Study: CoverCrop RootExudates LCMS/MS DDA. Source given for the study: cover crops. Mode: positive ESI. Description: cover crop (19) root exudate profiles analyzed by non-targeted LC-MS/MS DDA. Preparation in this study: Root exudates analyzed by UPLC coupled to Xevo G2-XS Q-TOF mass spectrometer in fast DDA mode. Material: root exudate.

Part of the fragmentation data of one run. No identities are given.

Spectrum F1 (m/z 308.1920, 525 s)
BEGIN PEAKS
65.040; 4
83.018; 5
83.088; 12
99.081; 7
111.043; 4
115.063; 8
125.022; 4
125.094; 8
153.089; 5
155.987; 4
164.108; 100
165.088; 7
165.112; 9
181.058; 7
192.138; 92
193.136; 6
219.111; 6
221.092; 4
221.159; 4
222.145; 4
223.142; 5
226.026; 11
227.110; 5
227.248; 4
227.257; 5
228.089; 5
265.125; 6
290.216; 6
END PEAKS

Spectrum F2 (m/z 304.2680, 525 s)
BEGIN PEAKS
91.055; 44
95.083; 37
115.047; 18
133.103; 32
137.061; 20
148.108; 18
149.135; 21
157.059; 39
163.142; 28
164.060; 20
169.101; 20
170.130; 20
192.088; 36
197.154; 26
203.102; 19
205.175; 33
209.100; 20
217.158; 19
218.184; 33
223.033; 21
223.100; 40
245.058; 28
245.151; 19
247.152; 19
255.133; 19
261.065; 19
263.221; 100
288.106; 36
END PEAKS

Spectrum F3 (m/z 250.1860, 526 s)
BEGIN PEAKS
67.052; 7
80.060; 8
81.070; 15
93.073; 10
109.100; 10
112.074; 7
119.020; 10
121.095; 8
121.108; 8
123.084; 20
124.062; 8
127.001; 8
129.064; 21
135.118; 46
137.132; 10
139.004; 8
140.040; 7
154.123; 8
157.100; 8
190.083; 8
201.168; 11
221.120; 24
221.178; 8
222.128; 41
234.123; 18
234.155; 13
235.139; 100
248.199; 21
END PEAKS

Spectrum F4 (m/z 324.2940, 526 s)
BEGIN PEAKS
67.056; 2
71.016; 6
71.056; 2
81.067; 3
82.074; 8
83.083; 5
83.089; 4
83.094; 5
95.083; 5
95.093; 5
96.091; 3
109.103; 8
111.115; 6
115.056; 4
123.116; 3
128.142; 3
131.107; 3
139.997; 3
164.120; 3
192.184; 3
213.093; 5
232.099; 3
235.057; 3
240.187; 5
242.244; 100
242.256; 79
243.254; 19
284.203; 4
END PEAKS

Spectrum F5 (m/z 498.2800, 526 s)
BEGIN PEAKS
128.045; 39
143.041; 45
181.054; 36
195.149; 39
199.169; 64
207.069; 47
215.053; 100
222.196; 41
227.165; 33
247.062; 48
250.032; 62
275.103; 36
278.186; 76
282.748; 44
297.121; 58
305.092; 38
318.103; 39
337.870; 36
365.364; 33
399.283; 48
411.049; 45
414.777; 47
429.177; 45
439.284; 45
453.246; 56
457.284; 58
458.089; 53
478.423; 45
END PEAKS

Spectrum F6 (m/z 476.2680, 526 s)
BEGIN PEAKS
80.064; 8
113.059; 12
121.065; 9
204.039; 10
206.157; 9
229.047; 10
232.136; 11
256.137; 8
263.131; 8
279.950; 8
294.071; 8
351.068; 19
353.069; 22
353.084; 100
353.098; 49
353.147; 12
354.073; 9
354.088; 11
364.276; 8
394.112; 43
394.126; 23
395.078; 17
395.258; 13
396.109; 22
396.122; 8
433.293; 9
436.210; 10
441.219; 11
END PEAKS

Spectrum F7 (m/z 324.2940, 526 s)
BEGIN PEAKS
55.055; 5
67.060; 7
69.071; 4
79.062; 7
81.069; 7
82.070; 3
93.073; 7
95.087; 7
109.102; 3
111.121; 5
119.084; 3
128.015; 4
137.045; 3
149.099; 11
163.042; 5
165.884; 4
208.120; 3
228.093; 7
240.193; 7
242.248; 100
242.258; 40
243.258; 16
251.141; 4
252.145; 4
266.151; 3
269.078; 3
307.102; 4
307.250; 3
END PEAKS

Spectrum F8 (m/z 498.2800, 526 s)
BEGIN PEAKS
105.073; 15
109.070; 16
111.122; 100
124.083; 22
126.038; 13
144.078; 14
149.105; 17
211.018; 17
215.056; 62
230.053; 24
237.028; 14
247.053; 14
262.135; 16
265.110; 30
303.050; 14
305.102; 14
314.249; 19
329.109; 16
330.170; 16
337.215; 24
349.153; 24
375.151; 27
385.224; 15
421.197; 18
464.317; 15
466.692; 14
467.123; 17
498.273; 15
END PEAKS

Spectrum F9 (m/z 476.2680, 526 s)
BEGIN PEAKS
204.992; 14
209.931; 7
236.210; 10
280.958; 11
285.014; 11
297.023; 12
323.040; 8
323.163; 8
335.161; 8
351.074; 11
352.102; 16
353.086; 100
353.103; 65
353.144; 19
354.090; 45
354.104; 30
355.076; 7
355.092; 30
356.167; 7
370.132; 11
370.169; 7
371.197; 7
394.108; 76
394.129; 79
395.128; 11
396.116; 33
436.199; 8
441.291; 10
END PEAKS

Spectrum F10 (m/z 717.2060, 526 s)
BEGIN PEAKS
95.089; 4
121.068; 5
229.049; 7
278.185; 4
316.151; 4
327.208; 5
343.126; 5
369.394; 4
376.212; 5
395.079; 6
421.147; 5
490.460; 4
493.146; 5
535.287; 6
555.313; 6
556.235; 7
557.629; 4
559.294; 57
559.796; 100
560.274; 6
560.308; 18
560.807; 6
568.299; 5
653.354; 6
676.288; 5
677.291; 6
689.371; 6
704.540; 8
END PEAKS

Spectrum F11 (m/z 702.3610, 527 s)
BEGIN PEAKS
79.058; 2
117.100; 3
215.092; 2
240.129; 2
246.192; 2
247.115; 2
260.176; 2
343.133; 5
356.226; 3
377.125; 2
383.232; 2
399.135; 2
514.280; 2
546.494; 2
560.188; 4
601.703; 2
621.269; 3
621.361; 2
625.445; 2
639.563; 2
658.865; 2
661.219; 4
663.271; 9
663.291; 3
680.354; 4
680.375; 2
684.369; 2
702.370; 100
END PEAKS

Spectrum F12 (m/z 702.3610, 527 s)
BEGIN PEAKS
163.083; 2
176.070; 2
191.122; 2
225.127; 2
265.108; 2
265.167; 2
342.151; 2
369.235; 3
395.290; 2
403.690; 2
471.175; 5
515.310; 3
533.004; 5
542.322; 3
579.339; 2
585.315; 2
603.282; 2
628.855; 2
644.004; 4
663.282; 9
665.326; 2
680.347; 2
680.876; 4
681.362; 2
690.357; 2
690.414; 2
696.395; 7
702.369; 100
END PEAKS

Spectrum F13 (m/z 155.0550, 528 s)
BEGIN PEAKS
72.935; 2
77.038; 6
90.127; 3
114.058; 3
115.049; 25
115.056; 20
115.065; 6
115.073; 3
115.092; 2
116.059; 8
126.049; 9
127.053; 57
127.066; 10
128.063; 100
129.067; 31
130.067; 2
130.073; 2
140.068; 4
141.068; 5
141.077; 4
151.065; 7
152.065; 23
153.074; 35
END PEAKS

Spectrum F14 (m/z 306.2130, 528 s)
BEGIN PEAKS
88.080; 5
107.050; 6
107.091; 3
108.050; 6
131.086; 6
145.101; 5
147.079; 3
147.109; 4
156.892; 2
157.099; 2
163.054; 2
164.124; 4
167.002; 3
178.160; 4
181.109; 2
189.133; 3
192.108; 3
193.118; 3
194.117; 100
195.119; 3
198.098; 2
225.090; 3
250.183; 10
251.147; 3
260.216; 7
266.063; 3
277.223; 3
279.142; 3
END PEAKS

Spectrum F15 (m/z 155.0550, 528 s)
BEGIN PEAKS
77.041; 12
91.048; 3
96.088; 11
115.050; 35
115.057; 77
116.054; 11
116.059; 24
126.044; 4
126.053; 5
127.058; 76
128.062; 100
129.065; 28
129.074; 22
130.069; 3
140.060; 3
141.051; 5
152.061; 55
153.069; 91
153.085; 12
END PEAKS

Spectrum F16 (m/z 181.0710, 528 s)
BEGIN PEAKS
57.936; 3
91.057; 1
93.064; 1
95.084; 1
96.972; 2
97.001; 1
98.963; 34
99.046; 1
99.933; 1
118.070; 1
122.103; 1
139.056; 1
141.071; 7
141.081; 4
142.076; 1
149.079; 1
152.059; 2
152.074; 1
153.068; 4
153.078; 3
154.075; 3
164.058; 1
165.044; 1
165.070; 100
166.080; 81
167.039; 1
167.084; 4
179.090; 1
END PEAKS

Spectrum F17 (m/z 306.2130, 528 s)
BEGIN PEAKS
83.047; 4
105.036; 5
107.045; 7
107.051; 13
112.024; 7
112.090; 4
128.146; 5
156.083; 4
157.108; 5
177.166; 4
181.056; 4
194.109; 25
194.121; 100
195.120; 11
196.067; 5
220.171; 7
221.139; 6
222.137; 5
225.114; 5
225.148; 5
230.189; 4
232.120; 8
232.138; 5
233.114; 4
237.114; 4
237.165; 5
251.185; 4
251.261; 6
END PEAKS

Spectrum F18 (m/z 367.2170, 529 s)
BEGIN PEAKS
91.059; 11
103.018; 9
107.085; 8
121.102; 8
137.056; 12
141.969; 8
147.117; 8
173.061; 8
189.130; 11
209.157; 9
211.066; 8
211.191; 9
219.112; 17
225.074; 8
227.070; 7
238.252; 15
261.169; 8
267.061; 10
279.171; 18
291.149; 8
326.204; 8
327.160; 100
327.191; 31
327.201; 8
337.224; 8
338.172; 13
350.171; 9
367.216; 9
END PEAKS

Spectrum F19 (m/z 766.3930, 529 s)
BEGIN PEAKS
105.032; 3
177.109; 4
233.215; 5
279.288; 3
343.127; 4
352.179; 4
426.250; 3
457.670; 17
487.325; 6
522.247; 6
524.392; 4
541.094; 3
558.730; 7
606.328; 100
606.825; 78
607.334; 42
607.818; 6
611.158; 3
650.420; 14
662.959; 7
687.393; 5
701.393; 4
702.363; 4
725.262; 5
735.930; 6
738.914; 3
748.381; 4
762.589; 4
END PEAKS

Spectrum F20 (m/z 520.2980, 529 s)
BEGIN PEAKS
102.066; 53
105.078; 45
127.083; 45
216.141; 64
226.090; 36
235.069; 36
246.136; 38
247.064; 39
265.161; 38
292.195; 47
299.206; 69
342.154; 41
371.230; 45
377.289; 50
379.183; 36
385.108; 39
397.152; 83
402.239; 100
420.162; 39
421.189; 38
422.117; 50
438.275; 44
477.235; 58
480.166; 36
490.578; 88
500.933; 38
505.249; 41
511.264; 47
END PEAKS

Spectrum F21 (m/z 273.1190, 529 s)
BEGIN PEAKS
128.063; 3
129.074; 4
141.072; 6
143.084; 14
155.085; 4
155.092; 2
156.098; 2
161.130; 2
165.072; 11
166.070; 2
169.101; 22
170.110; 2
171.078; 9
171.092; 3
171.116; 5
175.124; 3
180.090; 5
180.099; 13
182.102; 2
185.135; 15
195.118; 100
196.118; 8
196.129; 8
197.136; 9
204.152; 3
213.129; 39
214.132; 3
241.111; 2
END PEAKS

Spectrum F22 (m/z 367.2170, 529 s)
BEGIN PEAKS
71.055; 6
81.072; 4
92.057; 5
93.073; 4
93.079; 14
105.038; 4
114.987; 4
121.104; 4
123.042; 7
127.989; 4
147.050; 7
153.059; 4
181.096; 4
183.071; 4
184.014; 5
207.108; 4
211.082; 4
254.183; 4
260.202; 4
267.897; 3
281.108; 6
281.166; 7
286.259; 3
294.242; 3
294.774; 4
323.186; 3
327.154; 100
327.169; 62
END PEAKS

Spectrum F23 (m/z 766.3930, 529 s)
BEGIN PEAKS
132.091; 5
149.095; 5
302.084; 6
343.148; 15
359.160; 5
360.323; 5
367.180; 10
367.341; 5
465.731; 5
475.915; 6
556.256; 6
575.086; 5
606.329; 100
606.830; 71
607.335; 32
607.365; 21
607.831; 8
614.807; 5
636.721; 5
702.313; 5
703.780; 5
720.298; 7
722.445; 9
725.249; 6
726.616; 7
735.398; 7
738.417; 21
739.961; 7
END PEAKS

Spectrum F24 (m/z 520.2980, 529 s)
BEGIN PEAKS
72.083; 14
114.043; 21
117.093; 12
127.079; 15
172.121; 14
205.127; 16
217.197; 14
219.060; 13
223.955; 18
237.116; 12
256.131; 13
273.116; 13
292.098; 12
294.122; 17
301.185; 33
317.250; 13
321.212; 16
325.167; 17
338.314; 14
340.134; 13
368.138; 17
422.115; 18
428.130; 25
459.299; 18
460.308; 12
463.304; 24
467.729; 20
520.305; 100
END PEAKS

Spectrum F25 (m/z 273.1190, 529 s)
BEGIN PEAKS
129.075; 6
141.069; 7
142.081; 2
143.082; 7
143.091; 8
144.090; 4
153.073; 2
154.078; 4
155.086; 10
165.070; 8
166.076; 3
167.085; 5
169.101; 21
170.105; 3
171.082; 13
171.094; 2
171.116; 6
172.094; 4
180.094; 22
182.114; 2
185.131; 14
195.119; 100
196.120; 13
197.134; 5
213.129; 24
213.141; 4
214.137; 2
223.112; 5
END PEAKS

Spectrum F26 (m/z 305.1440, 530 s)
BEGIN PEAKS
108.087; 11
120.088; 10
124.085; 11
132.086; 12
143.081; 14
143.091; 29
155.087; 76
156.090; 12
157.106; 16
168.085; 17
169.102; 12
170.120; 8
171.085; 15
171.120; 11
176.849; 8
185.127; 11
185.137; 28
190.077; 8
195.118; 69
199.164; 13
213.126; 100
213.137; 37
214.140; 9
244.172; 43
259.212; 15
288.106; 12
288.283; 14
289.114; 8
END PEAKS

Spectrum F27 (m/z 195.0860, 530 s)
BEGIN PEAKS
72.938; 1
113.964; 2
135.074; 1
152.065; 1
153.066; 2
153.079; 1
155.084; 2
165.072; 100
166.066; 2
166.079; 8
167.083; 7
178.085; 4
179.084; 16
179.098; 3
179.130; 1
180.095; 21
181.075; 1
181.097; 1
181.112; 1
END PEAKS

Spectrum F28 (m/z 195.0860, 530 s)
BEGIN PEAKS
72.939; 1
79.052; 1
113.085; 1
113.966; 1
152.068; 1
155.090; 2
156.093; 3
165.070; 100
166.072; 11
167.085; 1
168.094; 3
179.084; 10
180.094; 28
181.062; 1
181.083; 1
181.098; 1
END PEAKS

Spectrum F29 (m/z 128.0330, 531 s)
BEGIN PEAKS
63.024; 2
76.030; 2
77.039; 6
78.047; 18
101.040; 4
102.046; 100
102.053; 26
103.055; 5
126.046; 12
END PEAKS

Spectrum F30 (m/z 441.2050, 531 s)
BEGIN PEAKS
83.086; 51
85.052; 67
128.062; 53
161.135; 55
163.042; 94
181.119; 49
182.156; 49
195.110; 55
212.147; 71
241.143; 100
282.047; 65
291.158; 71
295.252; 65
327.147; 96
342.150; 53
343.194; 90
345.188; 65
357.149; 55
360.208; 55
367.279; 59
377.307; 49
379.253; 55
384.173; 61
384.272; 86
396.288; 51
401.366; 67
424.275; 57
441.201; 51
END PEAKS

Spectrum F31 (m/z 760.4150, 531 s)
BEGIN PEAKS
133.089; 6
206.024; 7
233.190; 7
246.119; 9
265.155; 7
354.175; 6
358.663; 6
414.882; 8
443.262; 6
448.715; 7
497.538; 5
543.365; 12
561.299; 11
596.228; 6
599.236; 5
629.350; 9
630.256; 10
678.370; 6
694.882; 8
698.843; 8
720.979; 8
724.355; 7
732.374; 10
737.345; 6
738.708; 12
743.441; 7
754.243; 11
760.413; 100
END PEAKS

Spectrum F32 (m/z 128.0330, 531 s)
BEGIN PEAKS
52.037; 2
77.040; 1
78.044; 7
78.048; 15
79.052; 2
102.012; 3
102.048; 100
103.051; 8
117.070; 2
126.042; 7
126.049; 7
126.061; 2
END PEAKS

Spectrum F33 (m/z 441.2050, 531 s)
BEGIN PEAKS
103.077; 22
117.095; 47
177.063; 44
193.072; 33
194.043; 34
197.080; 25
201.132; 23
209.131; 30
229.134; 29
242.147; 26
255.220; 29
275.137; 24
285.255; 22
291.159; 23
304.972; 33
315.081; 30
317.144; 35
319.069; 29
319.159; 22
343.133; 66
346.937; 44
359.130; 26
359.187; 23
360.148; 22
400.198; 24
401.180; 41
401.197; 100
423.335; 51
END PEAKS

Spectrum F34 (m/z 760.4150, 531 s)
BEGIN PEAKS
91.077; 10
133.102; 22
245.087; 10
256.131; 10
272.035; 10
371.204; 11
381.102; 10
454.541; 11
467.150; 29
496.216; 17
508.586; 35
516.599; 10
536.185; 10
552.335; 27
569.352; 9
581.213; 13
643.474; 11
643.587; 15
656.066; 12
660.409; 10
683.393; 24
709.362; 36
714.194; 10
714.234; 9
726.324; 12
738.734; 11
739.032; 12
760.406; 100
END PEAKS

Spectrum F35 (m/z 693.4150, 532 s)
BEGIN PEAKS
89.064; 26
121.067; 100
133.089; 23
138.109; 37
147.059; 29
163.074; 26
207.068; 93
209.195; 27
211.123; 25
227.128; 23
265.165; 29
323.157; 33
342.180; 29
407.044; 55
413.118; 44
421.167; 38
436.163; 27
470.331; 33
508.209; 38
510.240; 25
541.070; 24
584.165; 24
593.287; 44
607.128; 28
615.084; 24
616.902; 29
650.876; 46
683.578; 28
END PEAKS

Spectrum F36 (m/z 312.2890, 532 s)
BEGIN PEAKS
57.075; 100
79.054; 87
83.086; 49
85.033; 67
97.067; 56
113.057; 58
123.123; 56
141.073; 60
142.071; 51
160.086; 58
160.092; 60
166.083; 93
177.014; 58
190.055; 73
191.070; 58
191.084; 62
205.132; 53
212.143; 71
234.142; 56
246.980; 56
252.957; 53
255.102; 62
269.210; 53
282.231; 56
284.117; 84
294.222; 76
295.129; 56
297.063; 51
END PEAKS

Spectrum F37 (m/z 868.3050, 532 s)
BEGIN PEAKS
207.064; 22
207.076; 17
208.069; 4
215.091; 100
215.100; 33
216.100; 6
265.109; 92
266.108; 12
266.120; 8
403.759; 8
407.498; 4
413.124; 7
421.150; 81
421.164; 22
422.151; 15
422.171; 8
471.160; 8
471.182; 16
472.161; 5
472.185; 5
619.165; 4
627.208; 41
628.223; 8
677.209; 5
789.347; 5
818.180; 4
833.248; 5
862.065; 3
END PEAKS

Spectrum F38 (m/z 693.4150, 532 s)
BEGIN PEAKS
89.058; 89
105.067; 75
131.079; 81
183.119; 45
207.063; 71
225.063; 45
234.124; 56
245.082; 66
247.179; 85
361.094; 47
366.752; 70
383.397; 55
384.218; 47
385.129; 68
436.412; 47
452.251; 62
478.209; 49
494.190; 62
527.346; 62
538.724; 58
563.721; 51
578.640; 62
621.411; 100
650.764; 47
651.413; 68
666.416; 47
686.645; 49
688.673; 64
END PEAKS

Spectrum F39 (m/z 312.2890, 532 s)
BEGIN PEAKS
88.072; 20
88.958; 27
97.067; 28
105.066; 24
119.091; 66
131.084; 59
132.081; 22
132.091; 100
135.077; 21
135.119; 24
139.077; 23
147.118; 24
151.117; 39
158.069; 22
180.095; 23
185.129; 21
193.105; 24
210.835; 21
212.133; 44
213.137; 34
225.078; 21
226.146; 21
230.863; 32
254.144; 23
272.161; 23
272.197; 29
273.202; 22
282.223; 23
END PEAKS

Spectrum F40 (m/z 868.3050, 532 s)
BEGIN PEAKS
149.020; 5
207.067; 22
208.074; 4
215.090; 68
215.102; 23
216.106; 6
265.103; 49
265.116; 69
266.109; 19
324.218; 4
371.134; 5
413.120; 8
414.143; 6
421.152; 100
422.158; 21
441.091; 4
471.169; 39
472.171; 11
538.638; 9
619.215; 4
627.206; 25
646.722; 4
654.398; 5
828.103; 5
833.262; 11
833.291; 5
860.352; 4
868.307; 10
END PEAKS

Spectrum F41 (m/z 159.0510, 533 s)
BEGIN PEAKS
77.041; 2
89.045; 2
90.038; 1
91.056; 19
92.057; 2
95.862; 3
103.047; 2
103.061; 2
105.029; 1
115.055; 100
115.065; 14
116.063; 21
118.054; 3
128.060; 1
129.066; 4
129.073; 7
130.067; 6
131.083; 4
131.088; 10
139.054; 1
140.061; 2
141.070; 12
142.075; 5
143.043; 1
144.059; 43
144.097; 1
145.061; 5
END PEAKS

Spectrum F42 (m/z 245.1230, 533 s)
BEGIN PEAKS
62.987; 1
69.069; 2
69.073; 1
91.053; 2
93.046; 1
119.088; 2
120.083; 2
126.039; 1
128.062; 17
129.071; 10
131.084; 3
142.078; 1
143.086; 100
144.091; 4
145.064; 1
147.068; 1
150.133; 2
155.088; 5
157.095; 2
157.111; 4
170.104; 2
170.121; 4
181.102; 4
202.076; 2
202.083; 2
203.081; 1
231.110; 3
239.234; 1
END PEAKS

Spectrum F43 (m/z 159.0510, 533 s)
BEGIN PEAKS
65.033; 2
89.037; 2
91.054; 40
92.054; 2
103.057; 8
103.126; 2
105.075; 7
106.068; 2
115.056; 95
115.908; 2
116.056; 15
116.064; 41
117.065; 4
117.072; 4
121.092; 2
128.055; 3
128.066; 5
129.072; 18
130.061; 2
131.090; 3
132.050; 2
132.086; 2
132.092; 2
139.058; 2
141.071; 58
142.077; 12
144.059; 100
145.063; 9
END PEAKS

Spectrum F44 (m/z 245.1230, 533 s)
BEGIN PEAKS
79.058; 3
89.046; 2
91.053; 2
105.032; 4
105.069; 2
115.057; 8
122.098; 5
126.934; 2
128.058; 22
128.068; 17
129.067; 7
129.077; 6
141.061; 2
141.071; 3
142.075; 4
143.086; 100
144.097; 8
155.084; 6
157.101; 9
158.973; 2
166.082; 3
170.111; 5
175.157; 5
215.091; 4
230.091; 2
230.101; 2
231.108; 5
243.101; 3
END PEAKS

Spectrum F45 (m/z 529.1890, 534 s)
BEGIN PEAKS
238.122; 5
260.105; 11
292.095; 100
293.098; 12
END PEAKS

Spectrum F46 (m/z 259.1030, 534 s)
BEGIN PEAKS
115.054; 3
117.067; 3
128.064; 6
128.071; 3
129.069; 28
129.080; 6
130.070; 3
142.071; 2
142.082; 6
143.089; 27
155.086; 100
156.089; 13
157.062; 8
157.071; 8
157.102; 32
165.071; 2
166.072; 4
166.078; 9
171.075; 3
171.118; 31
171.130; 4
175.096; 2
181.103; 58
182.116; 7
199.113; 79
200.113; 14
200.121; 4
209.094; 2
END PEAKS

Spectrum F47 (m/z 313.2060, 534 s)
BEGIN PEAKS
93.070; 31
105.070; 28
153.134; 47
155.085; 32
157.106; 31
159.007; 36
162.104; 45
177.081; 60
188.048; 32
190.002; 31
191.186; 100
193.102; 32
195.024; 32
195.116; 31
197.083; 42
201.053; 63
201.081; 59
201.098; 42
203.108; 32
209.042; 35
237.056; 31
238.179; 60
239.143; 60
243.134; 69
267.114; 31
272.155; 36
272.200; 72
278.184; 55
END PEAKS

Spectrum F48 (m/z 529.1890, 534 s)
BEGIN PEAKS
238.123; 6
260.105; 8
261.109; 1
292.094; 100
293.098; 11
END PEAKS

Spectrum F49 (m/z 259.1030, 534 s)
BEGIN PEAKS
128.065; 4
129.071; 30
141.071; 4
141.077; 3
142.080; 5
143.052; 4
143.085; 20
144.095; 4
153.074; 6
155.085; 94
156.087; 6
156.096; 6
157.066; 22
157.100; 35
157.111; 6
158.066; 4
158.081; 5
158.104; 10
165.069; 5
166.076; 6
166.085; 7
171.075; 3
171.117; 31
172.118; 3
181.103; 60
182.106; 6
199.113; 100
200.117; 11
END PEAKS

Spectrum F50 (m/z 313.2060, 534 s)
BEGIN PEAKS
95.086; 59
119.087; 78
130.943; 32
141.128; 40
143.064; 32
149.050; 40
160.018; 71
180.097; 48
188.090; 44
191.137; 40
192.911; 33
200.155; 43
213.151; 75
215.162; 33
223.115; 75
231.101; 33
238.137; 41
244.208; 37
267.211; 40
268.187; 52
272.171; 95
272.198; 100
273.150; 37
284.145; 38
285.164; 65
295.204; 60
296.166; 33
313.204; 35
END PEAKS

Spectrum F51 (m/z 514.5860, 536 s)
BEGIN PEAKS
79.052; 11
95.086; 10
100.115; 22
106.077; 11
107.090; 24
177.125; 22
190.128; 12
211.152; 18
227.056; 12
248.171; 28
252.087; 11
270.019; 14
283.168; 11
293.064; 18
301.085; 12
333.197; 23
351.141; 100
363.126; 11
369.151; 13
387.181; 18
388.247; 13
391.208; 17
392.152; 19
392.167; 12
401.217; 10
403.227; 10
465.179; 11
486.423; 15
END PEAKS
